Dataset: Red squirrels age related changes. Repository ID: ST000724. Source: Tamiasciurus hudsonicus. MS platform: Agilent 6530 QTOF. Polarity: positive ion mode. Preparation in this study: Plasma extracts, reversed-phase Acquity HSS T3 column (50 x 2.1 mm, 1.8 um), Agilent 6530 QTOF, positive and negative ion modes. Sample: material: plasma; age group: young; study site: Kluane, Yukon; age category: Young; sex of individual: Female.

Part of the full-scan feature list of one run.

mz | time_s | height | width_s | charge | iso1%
293.174 | 918 | 4.9e3 | 7 | - | -
521.588 | 918 | 4.3e3 | 15 | - | -
519.602 | 918 | 3.8e3 | 7 | 3 | 60
767.430 | 918 | 3.2e3 | 7 | - | -
518.941 | 919 | 1.1e4 | 23 | - | -
537.595 | 919 | 5.6e3 | 16 | - | -
520.925 | 919 | 4.7e3 | 8 | - | -
517.620 | 919 | 3.7e3 | 14 | - | -
523.267 | 919 | 6.4e3 | 11 | - | -
767.421 | 919 | 3.1e3 | 8 | - | -
515.936 | 920 | 1.9e4 | 13 | - | -
760.961 | 920 | 5.3e3 | 13 | - | -
512.981 | 920 | 3.3e3 | 13 | 3 | 78
362.254 | 920 | 1.6e4 | 6 | 1 | 22
537.936 | 920 | 7.1e3 | 21 | - | -
514.280 | 920 | 7.0e3 | 14 | - | -
751.945 | 920 | 6.3e3 | 12 | 2 | 78
534.270 | 920 | 5.0e3 | 15 | - | -
539.269 | 920 | 4.9e3 | 15 | 3 | 53
773.947 | 920 | 3.1e3 | 12 | - | -
754.424 | 921 | 1.2e4 | 13 | 2 | 77
538.599 | 921 | 1.1e4 | 9 | 1 | 24
535.255 | 921 | 9.3e3 | 15 | 3 | 74
511.292 | 921 | 9.1e3 | 11 | - | -
521.598 | 921 | 4.2e3 | 8 | - | -
532.287 | 921 | 3.3e3 | 10 | - | -
533.613 | 921 | 9.9e3 | 7 | - | -
508.955 | 921 | 9.8e3 | 13 | 3 | 80
760.460 | 921 | 6.7e3 | 15 | 1 | 38
517.288 | 922 | 1.1e4 | 13 | - | -
519.274 | 922 | 5.6e3 | 16 | 3 | 65
552.599 | 922 | 3.7e3 | 11 | - | -
538.934 | 922 | 9.0e3 | 12 | - | -
744.935 | 922 | 4.5e3 | 6 | - | -
509.623 | 923 | 3.5e3 | 5 | - | -
315.172 | 924 | 6.5e3 | 4 | 1 | 23
533.947 | 925 | 5.9e3 | 26 | - | -
180.136 | 926 | 6.5e3 | 6 | - | -
526.295 | 926 | 3.4e3 | 4 | - | -
158.154 | 926 | 1.9e4 | 5 | 1 | 13
555.264 | 926 | 3.4e3 | 13 | - | -
535.930 | 927 | 5.8e3 | 6 | 3 | 89
255.158 | 927 | 4.8e3 | 11 | - | -
543.267 | 928 | 3.1e3 | 13 | - | -
531.964 | 929 | 1.0e4 | 15 | - | -
328.249 | 929 | 1.5e4 | 5 | 1 | 26
551.938 | 929 | 8.1e3 | 13 | 1 | 47
528.955 | 929 | 7.3e3 | 13 | - | -
523.277 | 929 | 5.9e3 | 8 | - | -
782.473 | 929 | 5.9e3 | 13 | 2 | 78
530.611 | 930 | 1.9e4 | 13 | - | -
776.438 | 930 | 9.2e3 | 13 | 2 | 80
529.978 | 930 | 8.8e3 | 14 | - | -
553.610 | 930 | 8.7e3 | 11 | 3 | 57
548.950 | 930 | 5.0e3 | 19 | - | -
555.279 | 930 | 4.9e3 | 10 | - | -
526.301 | 930 | 4.7e3 | 7 | - | -
532.293 | 930 | 4.1e3 | 12 | - | -
551.270 | 930 | 3.7e3 | 8 | - | -
523.629 | 930 | 1.0e4 | 18 | 3 | 77
549.931 | 930 | 9.0e3 | 12 | 3 | 77
538.292 | 930 | 6.8e3 | 11 | - | -
569.938 | 930 | 3.1e3 | 8 | - | -
552.271 | 931 | 5.8e3 | 15 | 3 | 115
773.957 | 931 | 5.2e3 | 13 | 2 | 77
142.966 | 931 | 5.2e3 | 367 | - | -
534.280 | 931 | 4.0e3 | 10 | 3 | 55
555.608 | 931 | 3.5e3 | 13 | 3 | 78
529.644 | 932 | 1.6e4 | 14 | - | -
553.949 | 932 | 3.6e3 | 10 | - | -
532.299 | 933 | 3.5e3 | 10 | - | -
207.136 | 933 | 1.2e4 | 5 | 1 | 13
167.143 | 933 | 6.6e3 | 6 | - | -
295.153 | 933 | 6.1e3 | 5 | 1 | 22
149.133 | 933 | 3.2e3 | 5 | - | -
233.152 | 935 | 1.2e4 | 5 | - | -
193.159 | 935 | 5.8e3 | 5 | - | -
365.231 | 935 | 3.8e3 | 5 | 1 | 26
387.215 | 935 | 6.8e3 | 4 | 1 | 25
551.943 | 935 | 5.3e3 | 8 | - | -
194.119 | 936 | 4.3e3 | 4 | - | -
570.274 | 936 | 3.1e3 | 11 | - | -
347.222 | 936 | 7.0e3 | 5 | 1 | 26
515.290 | 936 | 5.7e3 | 6 | - | -
328.249 | 937 | 7.2e3 | 5 | - | -
553.291 | 937 | 7.6e3 | 2 | 3 | 72
537.952 | 937 | 5.3e3 | 11 | - | -
565.615 | 937 | 4.7e3 | 17 | - | -
550.948 | 937 | 4.2e3 | 9 | - | -
545.287 | 938 | 1.5e4 | 16 | - | -
552.970 | 938 | 6.9e3 | 9 | - | -
552.620 | 938 | 6.4e3 | 16 | - | -
538.973 | 938 | 4.5e3 | 13 | - | -
795.970 | 938 | 4.1e3 | 11 | 2 | 73
808.467 | 938 | 3.5e3 | 15 | - | -
564.606 | 939 | 8.0e3 | 15 | 3 | 77
798.450 | 939 | 7.1e3 | 11 | 2 | 83
569.945 | 939 | 4.4e3 | 15 | 3 | 85
581.619 | 939 | 3.2e3 | 9 | - | -
832.957 | 939 | 3.1e3 | 11 | - | -
182.985 | 939 | 9.8e3 | 543 | - | -
568.282 | 939 | 8.3e3 | 7 | - | -
568.617 | 939 | 4.2e3 | 14 | - | -
804.486 | 939 | 4.1e3 | 14 | 2 | 93
565.947 | 939 | 3.4e3 | 11 | - | -
566.614 | 940 | 7.6e3 | 15 | 3 | 82
553.299 | 940 | 7.3e3 | 4 | - | -
543.630 | 940 | 6.5e3 | 12 | - | -
361.202 | 940 | 4.6e3 | 9 | 1 | 24
565.956 | 940 | 3.4e3 | 7 | 3 | 96
538.303 | 940 | 1.0e4 | 14 | 3 | 74
563.621 | 940 | 4.1e3 | 16 | - | -
546.974 | 940 | 4.1e3 | 13 | - | -
563.296 | 941 | 5.4e3 | 27 | - | -
567.958 | 941 | 8.6e3 | 4 | - | -
537.267 | 942 | 6.5e3 | 5 | - | -
303.232 | 942 | 3.1e3 | 6 | - | -
535.253 | 943 | 1.6e4 | 6 | 1 | 30
251.127 | 943 | 1.2e4 | 5 | 1 | 15
513.271 | 943 | 1.1e4 | 6 | 1 | 35
211.134 | 943 | 4.0e3 | 4 | - | -
302.232 | 944 | 4.4e3 | 6 | - | -
568.631 | 944 | 3.1e3 | 11 | - | -
347.222 | 945 | 4.3e3 | 4 | 1 | 26
387.214 | 946 | 1.3e4 | 6 | 1 | 23
465.174 | 946 | 4.7e3 | 5 | 1 | 25
582.290 | 946 | 3.4e3 | 5 | - | -
821.465 | 946 | 3.2e3 | 12 | - | -
828.976 | 947 | 1.6e4 | 14 | 2 | 85
577.972 | 947 | 5.0e3 | 22 | 3 | 77
365.231 | 947 | 3.8e3 | 6 | 1 | 37
826.499 | 947 | 3.5e3 | 13 | 2 | 82
565.968 | 947 | 3.3e3 | 8 | 3 | 97
579.283 | 947 | 7.2e3 | 14 | 3 | 90
567.643 | 947 | 6.6e3 | 9 | - | -
567.291 | 947 | 6.5e3 | 12 | - | -
559.962 | 948 | 1.4e4 | 12 | - | -
558.303 | 948 | 5.9e3 | 20 | - | -
565.283 | 948 | 5.0e3 | 6 | - | -
594.290 | 948 | 3.6e3 | 10 | 1 | 59
558.659 | 948 | 1.8e4 | 12 | 3 | 76
552.981 | 948 | 9.7e3 | 14 | 3 | 80
582.628 | 948 | 8.0e3 | 10 | 3 | 90
581.289 | 948 | 6.3e3 | 23 | 3 | 84
315.137 | 948 | 5.4e3 | 4 | - | -
820.464 | 948 | 5.0e3 | 14 | 2 | 81
583.291 | 949 | 4.0e3 | 16 | 3 | 60
177.163 | 950 | 3.8e3 | 8 | - | -
195.173 | 950 | 3.3e3 | 9 | - | -
181.122 | 951 | 5.5e3 | 5 | - | -
85.066 | 951 | 3.8e3 | 5 | - | -
583.307 | 952 | 3.3e3 | 8 | - | -
321.242 | 953 | 3.5e3 | 5 | 1 | 28
211.132 | 954 | 5.6e3 | 5 | - | -
537.269 | 954 | 9.1e3 | 7 | - | -
567.302 | 954 | 4.6e3 | 10 | - | -
581.968 | 954 | 4.6e3 | 13 | - | -
538.286 | 954 | 3.5e3 | 7 | - | -
582.643 | 955 | 6.3e3 | 7 | - | -
596.964 | 955 | 3.5e3 | 10 | - | -
436.982 | 955 | 3.4e3 | 19 | - | -
850.989 | 955 | 1.1e4 | 14 | 2 | 86
335.223 | 955 | 1.1e4 | 5 | 1 | 22
555.657 | 955 | 5.1e3 | 22 | - | -
272.187 | 955 | 4.8e3 | 5 | - | -
853.473 | 956 | 1.7e4 | 20 | 2 | 89
277.142 | 956 | 1.7e4 | 5 | 1 | 20
573.334 | 956 | 1.6e4 | 20 | 3 | 73
255.160 | 956 | 1.4e4 | 5 | 1 | 18
582.319 | 956 | 6.1e3 | 7 | - | -
595.964 | 956 | 5.9e3 | 21 | 3 | 73
533.241 | 956 | 5.9e3 | 5 | 1 | 31
572.979 | 956 | 4.1e3 | 24 | - | -
842.476 | 956 | 3.4e3 | 20 | 2 | 93
567.655 | 956 | 7.7e3 | 15 | 3 | 91
582.977 | 956 | 4.4e3 | 4 | - | -
599.299 | 956 | 3.5e3 | 10 | - | -
555.322 | 957 | 1.3e4 | 22 | - | -
574.637 | 957 | 1.1e4 | 19 | - | -
593.957 | 957 | 5.8e3 | 17 | 3 | 89
597.301 | 957 | 7.7e3 | 13 | 3 | 70
567.986 | 957 | 6.9e3 | 7 | 3 | 59
592.646 | 957 | 4.3e3 | 20 | 3 | 92
594.965 | 957 | 3.7e3 | 10 | 3 | 84
437.232 | 957 | 3.1e3 | 16 | - | -
305.174 | 957 | 3.1e3 | 5 | - | -
584.664 | 958 | 5.7e3 | 2 | - | -
158.007 | 958 | 3.1e3 | 160 | - | -
596.635 | 958 | 4.8e3 | 22 | - | -
479.264 | 960 | 1.2e4 | 6 | 1 | 31
519.259 | 960 | 7.2e3 | 5 | 1 | 31
509.356 | 960 | 5.1e3 | 4 | 1 | 31
303.232 | 961 | 9.7e3 | 5 | 1 | 22
603.986 | 961 | 3.8e3 | 7 | - | -
535.251 | 962 | 4.4e3 | 6 | 1 | 33
228.163 | 962 | 4.1e3 | 4 | - | -
587.657 | 963 | 3.5e3 | 12 | - | -
603.354 | 963 | 3.4e3 | 6 | - | -
271.086 | 963 | 1.0e4 | 6 | - | -
251.129 | 963 | 6.3e3 | 5 | 1 | 19
